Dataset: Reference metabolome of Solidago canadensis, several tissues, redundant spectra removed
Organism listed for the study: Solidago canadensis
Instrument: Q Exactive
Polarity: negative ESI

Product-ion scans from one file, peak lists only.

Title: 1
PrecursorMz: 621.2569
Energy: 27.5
masses: [59.0126,97.0284,133.0288,135.0445,161.0239,162.0273,179.0346,577.2692,578.2731]
heights: [540,240,3450,1040,10000,470,530,4480,740]

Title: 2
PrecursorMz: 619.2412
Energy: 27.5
masses: [59.0127]
heights: [10000]

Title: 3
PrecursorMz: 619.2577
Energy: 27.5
masses: [78.9580,152.9953,209.1179,255.2329,391.2265,415.1569,416.1647,430.1810,459.1836,460.1882,473.1995,474.2042,503.1762,518.1973,519.1994,532.2100,533.2205,534.2245,587.2315,619.2582]
heights: [790,730,270,870,230,290,1281,320,10000,1801,1460,870,370,4441,810,610,7729,1370,620,8159]

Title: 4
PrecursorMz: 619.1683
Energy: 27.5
masses: [59.0127,81.0335,109.0650,111.0442,125.0237,132.0210,134.0368,151.0759,160.0161,161.0231,175.0396,193.0507,195.0661,196.0696,219.0658,379.1044,381.1198,575.1785]
heights: [260,350,310,490,930,510,570,2510,1840,250,1630,430,10000,470,230,820,1150,940]

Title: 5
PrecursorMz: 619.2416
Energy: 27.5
masses: [59.0127]
heights: [10000]

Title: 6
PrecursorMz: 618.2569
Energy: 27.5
masses: [59.0126,60.9919,61.9872,67.0178,69.0334,71.0128,78.9581,85.0283,87.0078,93.0336,95.0491,105.0335,109.0286,111.0444,133.0289,135.0444,155.0342,161.0241,173.0451,177.0190,179.0344,191.0558,215.0561,307.0830,351.0729,352.0775,555.2610,556.2654]
heights: [230,460,4629,900,230,350,400,260,1000,6431,200,560,850,1110,4351,1060,280,290,4419,1860,430,3130,1880,320,2810,260,10000,1960]

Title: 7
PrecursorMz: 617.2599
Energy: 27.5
masses: [78.9579,96.9686,249.0900,250.0935]
heights: [5781,5708,10000,710]

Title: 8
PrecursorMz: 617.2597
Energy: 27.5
masses: [78.9580,96.9687,191.0559,249.0903,250.0941]
heights: [5498,5479,270,10000,550]

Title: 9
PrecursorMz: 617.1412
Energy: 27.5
masses: [78.9580,79.9564,96.9592,195.0662,357.1202]
heights: [340,260,10000,370,260]

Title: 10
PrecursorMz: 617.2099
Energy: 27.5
masses: [71.0127,78.9579,85.0284,96.9592,97.0649,108.0208,109.0289,125.0964,152.0109,153.0179,163.0396,187.0972,429.1044,447.1138,573.2205,617.2098]
heights: [230,230,270,340,280,4529,860,2120,9751,580,350,1530,820,250,220,10000]

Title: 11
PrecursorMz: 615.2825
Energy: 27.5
masses: [93.0336,121.0287,139.0394,140.0427,301.0935,313.1816]
heights: [690,810,10000,350,790,700]

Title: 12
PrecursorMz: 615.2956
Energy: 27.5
masses: [59.0126,61.9872,69.0336,71.0127,85.0286,93.0336,97.0285,101.0234,132.0574,133.0290,135.0444,161.0240,162.0289,164.0474,173.0452,179.0347,187.1126,191.0559,197.0225,213.0920,231.1028,232.1062,265.0501,319.2275,337.0362,353.0885,417.2656,615.2944]
heights: [2010,3940,900,960,670,2100,1490,610,2430,2300,2030,3931,480,2030,2240,1920,3340,4309,670,2529,10000,760,500,680,940,800,2170,1200]
